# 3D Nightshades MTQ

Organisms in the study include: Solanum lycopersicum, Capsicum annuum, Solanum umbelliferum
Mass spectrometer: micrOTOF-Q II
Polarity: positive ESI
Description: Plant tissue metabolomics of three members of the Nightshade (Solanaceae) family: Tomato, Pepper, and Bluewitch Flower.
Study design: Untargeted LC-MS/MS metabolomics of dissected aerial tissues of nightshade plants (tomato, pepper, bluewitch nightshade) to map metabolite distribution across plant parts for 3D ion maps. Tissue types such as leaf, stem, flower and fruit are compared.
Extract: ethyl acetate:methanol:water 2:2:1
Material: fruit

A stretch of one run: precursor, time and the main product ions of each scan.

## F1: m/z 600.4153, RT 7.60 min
{"peak_list": [[105.0696, 588], [139.1113, 530], [145.0964, 607], [157.1006, 594], [160.0892, 1000], [197.1345, 435], [221.1494, 692], [223.1488, 477], [286.1938, 694], [299.1997, 637]]}

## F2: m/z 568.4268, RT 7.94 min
{"peak_list": [[105.0696, 610], [119.0851, 920], [133.1011, 555], [143.0855, 602], [145.1017, 737], [157.1012, 782], [195.1178, 583], [197.1327, 1000], [209.1337, 780], [211.1492, 635]]}

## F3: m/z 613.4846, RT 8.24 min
{"peak_list": [[133.0997, 187], [145.1015, 194], [161.1290, 203], [175.1463, 189], [261.2184, 270], [335.2576, 493], [539.4430, 210], [595.4727, 456], [596.4618, 198], [613.4765, 1000]]}

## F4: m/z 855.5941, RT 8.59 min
{"peak_list": [[271.1515, 10], [305.2528, 34], [306.2518, 24], [358.2546, 7], [372.2681, 6], [402.2791, 8], [415.2796, 6], [503.3249, 6], [769.5150, 9], [855.5995, 1000]]}

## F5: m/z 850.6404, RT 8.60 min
{"peak_list": [[91.0531, 22], [105.0664, 25], [107.0859, 42], [191.1440, 22], [247.2070, 65], [271.1472, 22], [291.2344, 71], [305.2491, 1000], [306.2522, 184], [319.2575, 26]]}

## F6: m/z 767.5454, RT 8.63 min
{"peak_list": [[243.1226, 9], [306.2443, 7], [327.2297, 14], [402.2841, 11], [490.3246, 6], [519.3514, 8], [681.4160, 6], [764.5644, 7], [765.5500, 6], [767.5395, 1000]]}

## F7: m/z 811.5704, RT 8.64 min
{"peak_list": [[811.5676, 1000]]}

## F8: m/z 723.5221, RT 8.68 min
{"peak_list": [[172.1393, 29], [597.3723, 22], [598.3688, 22], [723.5170, 1000]]}

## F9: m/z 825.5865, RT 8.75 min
{"peak_list": [[281.2490, 41], [305.2483, 44], [306.2477, 46], [822.5705, 56], [825.5941, 1000]]}

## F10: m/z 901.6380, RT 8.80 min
{"peak_list": [[155.0726, 8], [227.1276, 10], [307.2652, 40], [308.2664, 30], [360.2734, 6], [433.3021, 6], [805.5762, 5], [815.5372, 14], [899.6299, 10], [901.6395, 1000]]}

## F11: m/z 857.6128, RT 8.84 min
{"peak_list": [[227.1188, 8], [233.1433, 8], [307.2628, 36], [308.2684, 25], [309.2684, 6], [346.0703, 7], [404.2938, 9], [771.5081, 10], [855.6086, 8], [857.6093, 1000]]}

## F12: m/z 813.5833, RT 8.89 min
{"peak_list": [[255.2333, 137], [374.2757, 28], [813.5797, 1000]]}

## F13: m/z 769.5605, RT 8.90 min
{"peak_list": [[271.1399, 13], [730.2358, 19], [769.5546, 1000]]}

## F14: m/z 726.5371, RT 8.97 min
{"peak_list": [[469.2737, 690], [601.4278, 1000]]}

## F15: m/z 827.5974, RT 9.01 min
{"peak_list": [[306.2597, 6], [307.2604, 16], [308.2748, 6], [827.5978, 1000]]}

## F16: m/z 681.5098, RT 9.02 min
{"peak_list": [[361.2286, 838], [362.2360, 177], [383.2089, 71], [637.4340, 57], [679.4507, 1000], [681.5013, 987]]}

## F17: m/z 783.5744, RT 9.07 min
{"peak_list": [[174.1006, 71], [193.0969, 96], [245.1293, 77], [246.1583, 91], [312.2116, 83], [339.2805, 135], [364.2293, 81], [395.3813, 77], [417.2778, 77], [783.5710, 1000]]}

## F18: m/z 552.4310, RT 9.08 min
{"peak_list": [[105.0685, 728], [119.0858, 721], [131.0844, 383], [145.1015, 616], [159.1177, 520], [197.1343, 476], [209.1347, 568], [223.1512, 397], [460.3674, 1000], [461.3689, 383]]}

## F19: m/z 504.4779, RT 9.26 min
{"peak_list": [[501.3369, 17], [504.4799, 1000]]}

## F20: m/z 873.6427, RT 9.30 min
{"peak_list": [[533.2607, 55], [592.2692, 42], [593.2670, 210], [873.6476, 1000]]}

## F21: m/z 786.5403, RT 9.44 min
{"peak_list": [[109.0714, 110], [123.0919, 446], [124.0883, 1000], [125.0878, 187], [439.2089, 94], [495.2624, 250], [496.2702, 167], [551.3318, 262], [552.3361, 161], [607.3969, 113]]}

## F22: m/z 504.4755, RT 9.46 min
{"peak_list": [[145.0299, 18], [460.4450, 26], [504.4748, 1000]]}

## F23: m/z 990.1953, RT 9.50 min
{"peak_list": [[186.1366, 49], [273.1918, 36], [341.3200, 66], [987.2153, 55], [987.7140, 89], [990.1943, 1000]]}

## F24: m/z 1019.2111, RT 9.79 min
{"peak_list": [[228.9281, 20], [533.3712, 20], [817.9032, 21], [1014.4208, 16], [1016.7168, 19], [1017.2298, 37], [1019.2073, 1000]]}

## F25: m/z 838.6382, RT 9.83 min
{"peak_list": [[123.0899, 28], [124.0866, 40], [130.1588, 23], [500.3171, 26], [613.4635, 22], [838.6320, 1000]]}

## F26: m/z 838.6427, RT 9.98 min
{"peak_list": [[124.0874, 25], [500.3164, 37], [676.6132, 17], [838.6400, 1000]]}

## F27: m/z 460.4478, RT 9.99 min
{"peak_list": [[460.4493, 1000]]}

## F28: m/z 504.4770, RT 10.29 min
{"peak_list": [[118.5848, 40], [501.3369, 89], [504.4770, 1000]]}

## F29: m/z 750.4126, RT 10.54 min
{"peak_list": [[147.1171, 36], [575.5131, 20], [653.3180, 35], [693.3478, 69], [694.3718, 31], [695.3691, 40], [709.3839, 1000], [710.3901, 463], [711.3842, 532], [712.3891, 133]]}

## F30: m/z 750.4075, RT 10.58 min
{"peak_list": [[333.0724, 28], [693.3578, 73], [694.3685, 22], [695.3557, 21], [709.3873, 1000], [710.3905, 406], [711.3867, 437], [712.3858, 130], [713.3870, 23]]}

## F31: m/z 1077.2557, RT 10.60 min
{"peak_list": [[1074.4921, 25], [1074.8005, 48], [1075.2682, 28], [1077.2646, 1000]]}

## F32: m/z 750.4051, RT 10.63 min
{"peak_list": [[693.3513, 58], [694.3571, 24], [695.3503, 31], [709.3828, 1000], [710.3865, 423], [711.3820, 525], [712.3848, 151]]}

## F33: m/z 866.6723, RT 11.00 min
{"peak_list": [[121.1062, 42], [137.1257, 30], [204.0410, 36], [206.0674, 45], [207.0710, 35], [260.1113, 47], [264.0699, 117], [265.0712, 38], [266.0818, 31], [866.6644, 1000]]}
